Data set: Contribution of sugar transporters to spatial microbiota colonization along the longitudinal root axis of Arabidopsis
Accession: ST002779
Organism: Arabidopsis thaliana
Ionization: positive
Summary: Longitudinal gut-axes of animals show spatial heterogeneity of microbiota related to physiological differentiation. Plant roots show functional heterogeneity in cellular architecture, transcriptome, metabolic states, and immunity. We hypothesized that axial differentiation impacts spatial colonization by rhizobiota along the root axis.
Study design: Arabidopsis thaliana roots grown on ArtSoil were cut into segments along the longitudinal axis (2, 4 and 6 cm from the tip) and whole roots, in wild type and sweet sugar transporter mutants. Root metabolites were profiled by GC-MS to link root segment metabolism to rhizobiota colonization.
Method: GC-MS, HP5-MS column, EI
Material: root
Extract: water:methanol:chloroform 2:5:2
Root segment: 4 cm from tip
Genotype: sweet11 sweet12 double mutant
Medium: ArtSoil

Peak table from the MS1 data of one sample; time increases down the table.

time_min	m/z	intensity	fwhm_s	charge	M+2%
19.96	307.1	2.2e3	2	1	-
19.96	260.0	2.1e3	2	-	-
19.96	113.0	2.0e3	2	-	-
19.96	186.9	2.0e3	2	-	-
19.96	159.0	1.9e3	2	-	-
19.96	88.0	1.9e3	2	-	-
19.96	204.1	1.4e4	2	-	-
19.96	87.0	1.0e4	2	-	-
19.96	345.0	9.3e3	2	1	-
19.96	203.0	8.9e3	2	-	-
19.96	177.0	8.1e3	2	-	-
19.96	155.0	7.5e3	2	-	-
19.96	293.1	6.4e3	2	-	-
19.96	445.1	6.3e3	2	1	25
19.96	247.0	5.0e3	2	1	-
19.96	237.0	4.0e3	2	-	-
19.96	85.0	4.0e3	2	-	-
19.96	179.0	3.8e3	2	1	-
19.96	347.1	3.4e3	2	1	26
19.96	521.0	3.4e3	2	1	-
19.96	115.0	2.9e3	3	-	-
19.96	89.0	2.6e3	2	-	-
19.96	151.0	2.6e3	2	-	-
19.96	441.1	2.6e3	1	-	-
19.96	162.0	2.5e3	2	-	-
19.96	253.9	2.0e3	4	-	-
19.96	317.1	1.9e3	2	-	-
19.96	173.0	1.8e3	3	-	-
19.96	518.0	1.8e3	2	-	-
19.96	473.1	1.7e4	2	1	-
19.96	251.0	1.6e4	2	1	-
19.96	249.0	1.6e4	2	1	-
19.96	487.1	1.5e4	2	1	-
19.96	491.1	1.5e4	2	1	14
19.96	192.0	1.5e4	2	-	-
19.96	477.0	1.4e4	2	1	16
19.96	533.1	1.4e4	2	1	-
19.96	463.0	1.3e4	2	1	17
19.96	443.1	1.2e4	2	1	-
19.96	235.1	1.1e4	2	-	-
19.96	96.0	9.8e3	3	-	-
19.96	383.0	9.3e3	2	-	-
19.96	537.0	8.8e3	2	1	21
19.96	427.1	8.1e3	2	-	-
19.96	163.0	8.1e3	2	-	-
19.96	263.0	8.0e3	2	1	-
19.96	386.9	8.0e3	2	1	24
19.96	161.0	7.9e3	2	-	-
19.96	225.0	7.1e3	2	1	24
19.96	519.0	7.0e3	2	1	-
19.96	311.0	6.9e3	2	1	-
19.96	299.1	6.6e3	2	1	8
19.96	397.0	6.4e3	2	-	-
19.96	457.0	6.2e3	2	1	-
19.96	373.1	5.9e3	2	1	15
19.96	595.0	5.6e3	2	1	-
19.96	324.0	5.3e3	2	-	-
19.96	405.0	4.8e3	2	1	13
19.96	435.1	4.3e3	2	1	-
19.96	384.0	4.0e3	2	-	-
19.96	547.1	3.9e3	2	1	-
19.96	593.0	3.5e3	2	1	-
19.96	236.1	3.5e3	2	-	-
19.96	551.0	3.4e3	2	1	-
19.96	337.0	3.3e3	2	-	-
19.96	312.9	3.2e3	2	-	-
19.96	517.0	3.1e3	2	-	-
19.96	398.0	3.0e3	2	-	-
19.96	309.0	3.0e3	2	-	-
19.96	277.1	2.9e3	2	-	-
19.96	177.9	2.8e3	2	-	-
19.96	164.9	2.5e3	2	-	-
19.96	531.1	2.5e3	2	-	-
19.96	255.0	2.3e3	3	-	-
19.96	142.0	2.2e3	2	-	-
19.96	175.0	2.2e3	2	-	-
19.96	141.0	2.1e3	2	-	-
19.96	501.1	1.9e3	2	-	-
19.96	154.0	1.9e3	2	-	-
19.96	278.0	1.8e3	2	-	-
19.96	175.9	1.7e3	2	-	-
19.97	323.0	1.4e4	2	-	-
19.97	579.2	1.3e4	2	1	20
19.97	563.2	1.2e4	2	1	-
19.97	549.1	9.2e3	2	1	-
19.97	561.1	5.0e3	2	1	-
19.97	565.1	4.7e3	2	1	19
19.97	211.0	3.0e3	2	1	-
19.97	597.0	2.4e3	2	1	22
19.97	163.8	2.2e3	2	-	-
19.97	125.0	2.2e3	2	-	-
19.97	125.9	3.2e3	3	-	-
19.97	367.1	1.7e3	2	-	-
19.98	197.0	2.5e3	2	-	-
20.01	70.0	1.9e3	2	-	-
20.01	71.1	3.1e3	2	-	-
20.01	109.1	1.8e3	2	-	-
20.01	239.2	1.5e4	2	1	-
20.01	201.1	6.0e3	2	-	-
20.01	313.2	4.6e3	2	1	-
20.01	97.0	3.4e3	2	-	-
20.01	159.0	3.0e3	1	1	-
20.01	247.1	2.9e3	2	1	-
20.01	111.0	2.9e3	2	-	-
20.02	83.1	3.3e3	2	-	-
20.02	213.1	3.0e3	2	1	-
20.02	95.1	2.7e3	2	-	-
20.02	98.0	2.0e3	2	-	-
20.02	139.1	1.8e3	2	-	-
20.02	469.3	1.7e3	1	1	-
20.10	113.0	2.8e3	2	-	-
20.10	70.0	2.7e3	2	-	-
20.10	169.0	2.2e3	2	-	-
20.10	123.0	1.7e3	2	-	-
20.10	329.2	6.5e3	2	1	-
20.10	129.0	5.7e3	3	-	-
20.10	83.1	4.5e3	3	-	-
20.10	97.0	4.4e3	3	-	-
20.10	213.1	4.0e3	2	-	-
20.10	145.1	3.7e3	2	-	-
20.10	98.0	3.2e3	2	-	-
20.10	143.0	2.8e3	2	-	-
20.10	84.0	2.7e3	2	-	-
20.10	246.1	2.5e3	2	-	-
20.10	157.0	2.4e3	2	-	-
20.10	231.1	2.2e3	2	-	-
20.10	215.1	1.9e3	2	-	-
20.10	131.0	8.5e3	2	-	-
20.10	69.0	7.4e3	4	-	-
20.10	117.0	6.3e3	3	-	-
20.10	71.1	5.0e3	2	-	-
20.10	159.0	3.9e3	2	1	-
20.10	95.0	3.5e3	2	-	-
20.10	247.1	3.4e3	2	1	-
20.10	139.1	2.4e3	2	-	-
20.10	229.1	2.4e3	2	-	-
20.10	202.1	2.4e3	2	-	-
20.10	67.0	2.1e3	3	-	-
20.10	172.0	2.1e3	2	-	-
20.10	228.1	1.9e3	2	-	-
20.10	171.1	1.9e3	2	-	-
20.10	201.1	8.7e3	2	-	-
20.10	313.2	6.9e3	2	1	-
20.10	111.1	5.9e3	2	-	-
20.10	132.0	3.6e3	2	-	-
20.10	112.1	3.3e3	2	-	-
20.10	85.1	3.0e3	3	-	-
20.10	81.0	2.4e3	3	-	-
20.10	297.2	2.3e3	2	1	-
20.10	469.4	2.2e3	2	1	-
20.10	109.0	2.1e3	2	-	-
20.10	99.0	2.1e3	3	-	-
20.11	156.0	2.9e3	2	-	-
20.11	91.0	2.5e3	3	-	-
20.11	173.0	2.4e3	2	-	-
20.11	82.0	2.0e3	2	-	-
20.11	185.1	4.5e3	2	1	19
20.11	204.1	4.1e3	4	-	-
20.11	386.2	2.1e3	2	1	-
20.11	296.1	1.9e3	2	-	-
20.33	341.0	4.3e3	2	1	-
20.33	369.1	1.3e4	2	1	26
20.33	355.0	6.1e3	2	-	-
20.33	356.0	2.8e3	2	-	-
20.33	429.1	2.3e3	3	-	-
20.33	343.0	1.7e3	3	-	-
20.46	399.3	1.7e3	2	1	-
20.51	242.0	2.2e3	2	-	-
20.53	218.0	3.9e3	2	-	-
20.53	155.9	1.9e3	3	-	-
20.53	389.0	1.9e3	2	-	-
20.53	179.0	1.9e3	3	-	-
20.53	373.0	1.7e3	2	1	-
20.54	451.1	3.6e3	2	1	24
20.57	139.1	2.8e3	2	-	-
20.57	67.0	1.9e3	3	-	-
20.57	71.1	8.7e3	2	-	-
20.57	83.1	5.1e3	2	-	-
20.57	84.1	4.2e3	2	-	-
20.57	98.0	4.1e3	2	-	-
20.57	97.0	3.5e3	2	-	-
20.57	143.1	3.4e3	2	-	-
20.57	203.0	2.8e3	2	-	-
20.57	166.1	2.3e3	2	-	-
20.57	157.0	2.1e3	2	-	-
20.57	111.0	1.9e3	2	-	-
20.57	184.0	1.7e3	2	-	-
20.58	112.1	1.0e4	2	-	-
20.58	70.1	9.5e3	2	-	-
20.58	113.1	5.9e3	2	1	-
20.58	297.1	2.7e3	2	1	-
20.58	169.0	2.4e3	2	-	-
20.58	125.0	2.2e3	2	-	-
20.58	243.0	2.2e3	2	-	-
20.58	361.2	1.7e4	2	1	16
20.58	271.1	2.6e3	2	1	-
20.58	158.1	2.2e3	2	-	-
20.58	117.0	4.5e3	2	-	-
20.58	116.0	1.9e3	2	-	-
20.59	161.0	1.9e3	2	-	-
20.66	169.0	2.0e3	3	-	-
20.67	204.1	1.5e4	2	1	12
20.67	361.1	1.0e4	2	1	17
20.67	217.1	8.8e3	2	-	-
20.67	271.0	1.7e3	2	-	-
20.71	425.4	3.8e3	1	1	-
20.71	129.0	3.8e3	4	-	-
20.72	361.1	3.3e3	3	1	19
20.72	81.0	3.0e3	2	-	-
20.73	116.0	1.8e3	3	-	-
20.74	117.0	1.6e4	3	-	-
20.74	537.0	9.9e3	2	1	-
20.74	163.0	7.7e3	2	-	-
20.74	119.0	5.4e3	2	-	-
20.74	179.0	3.9e3	3	-	-
20.74	126.0	3.1e3	3	-	-
20.74	162.0	2.7e3	2	-	-
20.74	164.9	2.5e3	3	-	-
20.74	251.0	1.7e4	2	1	-
20.74	414.1	1.7e4	2	-	-
20.74	323.0	1.6e4	2	1	-
20.74	249.0	1.5e4	2	-	-
20.74	285.0	1.3e4	2	1	5
20.74	96.0	1.2e4	3	-	-
20.74	579.2	1.2e4	2	1	22
20.74	87.1	1.1e4	2	-	-
20.74	488.1	9.6e3	2	-	-
20.74	386.9	9.3e3	2	1	23
20.74	549.1	9.0e3	2	1	-
20.74	397.0	8.7e3	2	-	-
20.74	177.0	8.4e3	2	-	-
20.74	263.0	7.1e3	2	-	-
20.74	519.0	6.9e3	2	1	-
20.74	561.2	5.1e3	2	1	-
20.74	250.0	4.6e3	2	-	-
20.74	155.0	4.3e3	2	-	-
20.74	398.0	4.2e3	2	-	-
20.74	309.0	4.1e3	2	1	-
20.74	547.1	4.0e3	2	1	-
20.74	236.1	3.6e3	2	-	-
20.74	337.0	3.6e3	2	-	-
20.74	85.0	3.5e3	3	-	-
20.74	118.0	3.4e3	2	-	-
20.74	517.0	3.3e3	2	-	-
20.74	211.0	3.1e3	2	1	-
20.74	277.1	3.1e3	2	-	-
20.74	115.0	2.7e3	3	-	-
20.74	501.1	2.5e3	2	-	-
20.74	271.0	2.4e3	3	-	-
20.74	151.0	2.3e3	2	-	-
20.74	163.9	2.3e3	2	-	-
20.74	190.0	2.1e3	2	-	-
20.74	125.0	1.9e3	3	-	-
20.74	473.1	1.7e4	2	1	-
20.74	491.1	1.6e4	2	1	12
20.74	578.2	1.5e4	2	-	-
20.74	443.1	1.5e4	2	-	-
20.74	477.0	1.4e4	2	1	17
20.74	533.1	1.4e4	2	1	-
20.74	235.1	1.2e4	2	-	-
20.74	383.0	9.6e3	2	1	-
20.74	427.1	9.0e3	2	-	-
20.74	161.0	7.9e3	2	-	-
20.74	299.1	7.5e3	2	1	-
20.74	444.1	7.5e3	2	-	-
20.74	445.1	6.8e3	2	1	27
20.74	132.0	6.8e3	3	-	-
20.74	311.0	6.7e3	2	1	-
20.74	595.0	6.3e3	2	1	-
20.74	457.0	6.2e3	2	1	-
20.74	293.1	6.0e3	2	-	-
20.74	203.0	6.0e3	2	-	-
20.74	189.0	6.0e3	2	-	-
20.74	565.1	5.7e3	2	1	15
20.74	103.0	4.8e3	3	-	-
20.74	521.0	3.9e3	2	1	27
20.74	237.0	3.8e3	2	-	-
20.74	312.9	3.4e3	2	1	-
20.74	247.0	2.2e3	2	-	-
20.74	471.0	2.1e3	2	-	-
20.74	88.0	2.1e3	2	-	-
20.74	88.9	2.0e3	4	-	-
20.74	367.0	1.8e3	2	-	-
20.74	518.0	1.8e3	2	-	-
20.75	563.2	1.4e4	2	1	-
20.75	593.0	4.0e3	2	1	-
20.75	551.1	3.5e3	2	1	23
20.75	178.0	3.1e3	2	-	-
20.75	155.9	3.0e3	3	-	-
20.75	531.1	2.8e3	2	-	-
20.75	597.0	2.6e3	2	1	20
20.75	154.0	1.7e3	4	-	-
20.84	361.1	3.2e3	2	1	-
20.85	204.1	4.2e3	3	-	-
20.93	169.0	2.2e3	2	1	-
20.93	361.2	5.1e3	2	1	19
20.98	451.1	3.2e3	2	1	26
20.99	373.0	1.8e3	2	1	-
21.00	361.1	1.9e3	2	-	-
21.03	215.1	2.3e3	2	-	-
21.04	204.1	3.5e3	2	-	-
21.05	197.0	3.0e3	2	-	-
21.05	66.0	2.4e3	74	-	-
21.10	369.1	1.4e4	2	-	-
21.10	355.1	6.6e3	2	-	-
21.10	370.1	5.6e3	2	-	-
21.10	356.1	2.8e3	2	-	-
21.11	371.1	3.3e3	2	1	-
21.11	341.1	9.5e3	2	1	-
21.11	111.1	6.7e3	2	-	-
21.11	117.0	6.6e3	2	-	-
21.11	213.1	5.6e3	2	-	-
21.11	97.0	5.4e3	2	-	-
21.11	145.1	5.2e3	2	-	-
21.11	95.1	4.6e3	2	-	-
21.11	85.1	4.3e3	2	1	-
21.11	98.0	4.2e3	2	-	-
21.11	159.0	3.8e3	2	1	-
21.11	143.0	3.5e3	2	-	-
21.11	139.0	3.4e3	2	-	-
21.11	157.0	2.7e3	2	-	-
21.11	156.0	2.4e3	2	-	-
21.11	67.0	2.4e3	3	-	-
21.11	169.1	2.3e3	2	-	-
21.11	99.0	2.1e3	2	-	-
21.11	185.1	2.0e3	2	1	-
21.11	231.0	1.9e3	2	-	-
21.11	266.1	1.8e3	2	-	-
21.11	171.0	1.7e3	2	-	-
21.12	201.1	1.1e4	1	1	10
21.12	83.1	6.6e3	2	-	-
21.12	129.0	6.4e3	2	-	-
21.12	71.1	5.0e3	2	-	-
21.12	247.2	4.9e3	2	1	-
21.12	132.0	3.6e3	2	-	-
21.12	70.1	3.2e3	2	-	-
21.12	112.1	2.9e3	2	-	-
21.12	109.1	2.8e3	2	-	-
21.12	123.1	2.8e3	2	-	-
21.12	325.1	2.8e3	2	1	-
21.12	246.1	2.7e3	1	-	-
21.12	229.1	2.6e3	2	-	-
21.12	82.1	2.6e3	2	-	-
21.12	113.0	2.5e3	2	-	-
21.12	84.0	2.4e3	2	-	-
21.12	215.1	2.3e3	2	-	-
21.12	172.0	2.3e3	2	-	-
21.12	170.0	2.1e3	1	-	-
21.12	154.1	2.0e3	2	-	-
21.12	214.0	1.9e3	1	-	-
21.12	173.0	1.8e3	2	-	-
21.12	288.1	1.7e3	2	1	-
21.12	357.3	6.1e3	2	1	-
21.12	228.0	1.7e3	1	-	-
21.19	137.0	1.8e3	3	-	-
21.19	69.0	9.6e3	4	-	-
21.19	129.0	7.7e3	3	-	-
21.19	159.1	7.1e3	1	1	-
21.19	247.1	6.9e3	2	1	-
21.19	213.1	6.3e3	2	1	-
21.19	98.1	5.6e3	3	-	-
21.19	95.1	5.5e3	3	-	-
21.19	70.0	5.3e3	2	-	-
21.19	132.0	5.2e3	3	-	-
21.19	143.0	4.2e3	2	1	-
21.19	139.1	3.9e3	3	-	-
21.19	172.0	3.9e3	2	-	-
21.19	113.1	3.7e3	3	-	-
21.19	169.1	3.5e3	2	-	-
21.19	157.0	3.3e3	3	-	-
21.19	228.1	3.3e3	2	-	-
21.19	173.0	3.3e3	3	-	-
21.19	229.1	3.3e3	3	-	-
21.19	81.0	3.3e3	4	-	-
21.19	82.0	3.2e3	3	-	-
21.19	84.1	3.2e3	3	-	-
21.19	123.1	2.7e3	3	-	-
21.19	146.1	1.7e3	1	-	-
21.19	201.1	1.6e4	3	1	9
21.19	341.2	1.2e4	3	1	-
21.19	111.1	8.9e3	3	-	-
21.19	357.3	8.9e3	3	1	12
21.19	117.0	8.1e3	3	1	-
21.19	97.1	7.7e3	3	-	-
21.19	145.1	6.7e3	2	-	-
21.19	246.1	4.2e3	2	-	-
21.19	231.1	4.0e3	2	-	-
21.19	109.1	3.4e3	3	-	-
21.19	171.1	3.2e3	2	-	-
21.19	325.2	3.2e3	3	1	-
21.19	215.1	2.8e3	2	-	-
21.19	170.1	2.7e3	2	-	-
21.19	497.4	2.6e3	3	1	-
21.19	130.0	1.9e3	3	-	-
21.19	138.1	1.9e3	2	-	-
21.20	131.0	8.3e3	3	-	-
21.20	67.0	2.5e3	3	-	-
21.20	266.2	2.4e3	3	-	-
21.20	154.1	2.2e3	3	-	-
21.20	85.1	5.0e3	3	-	-
